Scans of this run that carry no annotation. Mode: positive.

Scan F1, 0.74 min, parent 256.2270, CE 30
102.091 8
111.045 10
143.026 8
154.123 16
155.118 27
238.218 22
256.229 100

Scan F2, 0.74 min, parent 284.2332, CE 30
55.058 17
120.966 41
128.070 100
152.057 43
212.814 22
269.263 20

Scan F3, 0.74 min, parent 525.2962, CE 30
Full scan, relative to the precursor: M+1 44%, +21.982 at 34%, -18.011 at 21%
64.952 5
111.091 100
302.100 5
373.771 5
525.298 23

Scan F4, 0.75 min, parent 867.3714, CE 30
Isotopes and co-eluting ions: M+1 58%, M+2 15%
184.074 2
453.085 2
453.167 100
454.172 8
542.888 1

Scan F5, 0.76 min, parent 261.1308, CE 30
104.107 8
261.133 100

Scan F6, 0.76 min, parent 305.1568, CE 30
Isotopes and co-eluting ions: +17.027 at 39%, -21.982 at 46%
112.876 10
135.060 9
208.903 9
243.839 8
305.159 100

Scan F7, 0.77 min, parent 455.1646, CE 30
61.939 6
102.091 15
123.117 6
184.170 15
233.880 5
355.259 7
455.166 100

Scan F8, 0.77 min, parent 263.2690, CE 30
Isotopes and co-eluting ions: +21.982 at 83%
104.992 47
132.138 100
146.154 25

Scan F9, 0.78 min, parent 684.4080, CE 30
107.988 13
184.073 46
211.801 15
270.205 52
276.693 15
285.093 14
437.194 100
438.197 15
468.048 16

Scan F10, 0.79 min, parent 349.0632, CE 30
60.081 4
70.880 2
128.129 2
184.170 100
184.191 3
185.173 21
191.064 2
267.061 3
289.031 2

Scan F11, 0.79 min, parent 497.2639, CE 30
83.060 100
92.989 23
184.169 44

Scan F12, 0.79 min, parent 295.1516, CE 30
88.880 8
133.064 41
149.023 100
149.133 10
295.152 25

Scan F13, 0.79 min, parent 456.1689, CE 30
102.091 68
103.119 36
116.107 48
434.004 31
456.174 100

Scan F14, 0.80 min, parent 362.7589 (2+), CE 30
81.070 5
84.080 3
88.076 12
97.064 3
99.044 4
102.091 49
106.086 6
123.117 24
140.143 9
146.118 3
148.124 3
159.065 3
171.126 5
184.170 3
193.139 4
202.107 21
212.164 12
212.666 4
220.118 36
221.121 5
234.178 4
258.169 4
284.185 6
292.699 5
302.197 3
312.715 33
313.216 14
341.243 11
362.759 100
423.320 3
485.284 4
541.349 22
542.349 6
584.397 3
585.373 12
586.378 5

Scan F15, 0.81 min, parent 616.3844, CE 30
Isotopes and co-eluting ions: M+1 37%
142.122 18
167.142 16
184.073 22
202.180 100

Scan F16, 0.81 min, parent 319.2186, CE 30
102.091 31
103.095 15
117.871 8
124.121 7
125.098 9
182.060 8
218.128 20
219.131 22
319.223 100

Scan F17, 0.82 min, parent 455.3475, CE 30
116.106 18
255.069 20
455.346 100

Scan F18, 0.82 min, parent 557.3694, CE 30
84.081 16
87.900 10
123.117 12
127.112 24
140.143 13
142.122 13
143.118 17
216.124 18
218.128 11
225.113 15
226.116 13
298.204 25
299.207 25
300.208 25
425.325 20
557.376 100

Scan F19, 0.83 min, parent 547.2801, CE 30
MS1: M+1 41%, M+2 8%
119.085 1
133.076 100
134.080 2

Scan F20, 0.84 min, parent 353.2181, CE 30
92.964 63
159.066 75
225.803 54
253.128 96
353.215 100

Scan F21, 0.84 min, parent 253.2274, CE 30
80.112 25
95.085 28
102.896 25
107.085 51
109.064 25
109.101 52
111.080 31
121.101 54
123.081 35
123.117 25
135.117 85
147.118 27
149.132 28
163.111 31
193.123 32
207.175 28
217.158 40
235.135 24
235.170 85
253.230 100

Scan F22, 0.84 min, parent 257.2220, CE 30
55.984 29
61.963 29
69.070 41
75.039 30
102.092 35
109.101 30
111.081 30
113.060 34
113.095 67
121.101 33
123.117 100
125.097 74
127.075 39
135.118 32
153.092 40
158.118 34
159.079 33
171.101 37
199.181 63
239.214 58
240.196 37

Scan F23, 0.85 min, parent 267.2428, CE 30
60.081 55
72.926 25
85.064 27
89.060 56
109.065 29
109.101 31
119.086 26
121.100 36
123.079 44
133.086 36
169.086 30
231.173 28
251.185 31
267.244 100

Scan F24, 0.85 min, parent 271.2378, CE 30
58.065 100
100.111 41
102.029 31
109.101 43
113.096 44
115.075 44
121.101 36
123.117 67
127.076 72
127.112 87
139.112 46
165.128 32
167.107 61
196.171 33
217.156 33

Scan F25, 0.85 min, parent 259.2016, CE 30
85.065 54
86.097 100
98.097 41
154.159 60
241.199 52

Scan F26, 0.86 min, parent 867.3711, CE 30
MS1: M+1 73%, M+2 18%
184.073 14
437.193 8
452.819 4
453.167 100
454.173 5
704.867 3
753.288 3

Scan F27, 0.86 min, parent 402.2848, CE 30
88.112 74
106.086 36
141.092 30
146.117 85
402.284 100

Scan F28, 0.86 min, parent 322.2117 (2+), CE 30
68.436 26
100.112 100
102.091 83
123.117 78
142.887 35
150.894 29
193.139 74
215.151 68
272.168 71
327.349 29
347.250 34

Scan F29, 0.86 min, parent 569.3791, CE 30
66.987 13
72.081 13
155.118 18
184.073 20
222.098 13
244.999 13
259.706 13
298.201 47
362.760 34
437.338 20
453.542 12
569.385 100

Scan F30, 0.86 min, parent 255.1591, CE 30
58.065 25
69.070 44
83.049 45
83.085 43
87.081 28
95.085 57
97.065 29
99.081 33
107.085 49
109.101 70
111.044 40
111.080 51
113.096 31
121.102 100
123.080 37
123.117 73
125.097 44
127.112 53
135.117 93
137.132 48
139.123 36
141.091 44
149.133 26
153.093 25
153.127 45
162.919 30
171.101 35
177.164 60
195.137 58
196.169 41
197.164 49
237.187 33
238.216 38

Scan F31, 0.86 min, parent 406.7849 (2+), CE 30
91.110 4
102.091 60
123.117 14
146.118 10
172.487 4
184.170 6
188.128 4
202.108 5
256.191 10
264.145 7
284.186 5
336.725 5
356.740 11
357.241 5
406.785 100
585.375 8
629.401 33
630.407 9

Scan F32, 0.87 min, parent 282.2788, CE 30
69.033 16
100.076 17
111.045 15
120.044 13
135.081 37
136.084 43
139.075 13
217.148 13
228.069 14
282.279 100

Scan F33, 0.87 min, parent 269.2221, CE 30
89.060 44
95.086 49
97.065 37
107.085 40
121.101 62
123.080 81
123.116 58
126.091 98
149.133 37
165.089 41
269.224 100

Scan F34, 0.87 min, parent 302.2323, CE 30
60.081 35
66.915 35
81.117 34
81.983 38
83.085 35
88.075 79
100.112 62
102.091 49
125.096 60
159.065 49
170.118 60
220.118 100
302.235 70

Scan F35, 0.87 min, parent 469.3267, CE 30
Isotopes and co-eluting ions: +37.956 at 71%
86.103 25
102.091 32
311.051 28
469.331 100

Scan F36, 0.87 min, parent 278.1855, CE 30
50.305 14
83.631 14
88.513 14
109.101 18
147.650 15
149.023 100
276.470 16

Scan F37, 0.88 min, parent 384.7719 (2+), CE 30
81.070 4
84.081 2
95.085 1
102.091 100
103.095 3
123.117 18
124.120 2
128.107 4
184.169 3
193.138 2
202.107 10
234.178 7
234.680 2
284.186 8
302.196 3
324.219 2
384.772 71
402.213 3
467.347 2
485.359 2
585.374 51
586.378 15
707.485 3
708.492 1

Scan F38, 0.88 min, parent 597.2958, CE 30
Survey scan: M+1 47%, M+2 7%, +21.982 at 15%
112.015 2
118.979 2
183.091 100
183.112 4
216.124 2
221.747 2

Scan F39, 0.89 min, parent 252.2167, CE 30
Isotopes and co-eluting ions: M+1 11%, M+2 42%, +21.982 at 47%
135.117 70
234.184 100

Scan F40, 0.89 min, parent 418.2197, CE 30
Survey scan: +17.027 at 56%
76.893 6
113.060 6
119.085 93
120.089 100
121.092 19
316.953 5
399.945 6

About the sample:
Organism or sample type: Caenorhabditis elegans
Mass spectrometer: Thermo Orbitrap ID-X Tribrid
This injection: material: whole worms (day 1 adults); method: positive mode lipidomics, C18; medium: NGM plates with OP50, 51 mM NaCl; genotype: osm-8(dr170) mutant; time: day 1 adult; chromatography: Reversed phase; Thermo Accucore Vanquish C18+ UHPLC (100 x 2.1mm, 1.5um)
Dataset: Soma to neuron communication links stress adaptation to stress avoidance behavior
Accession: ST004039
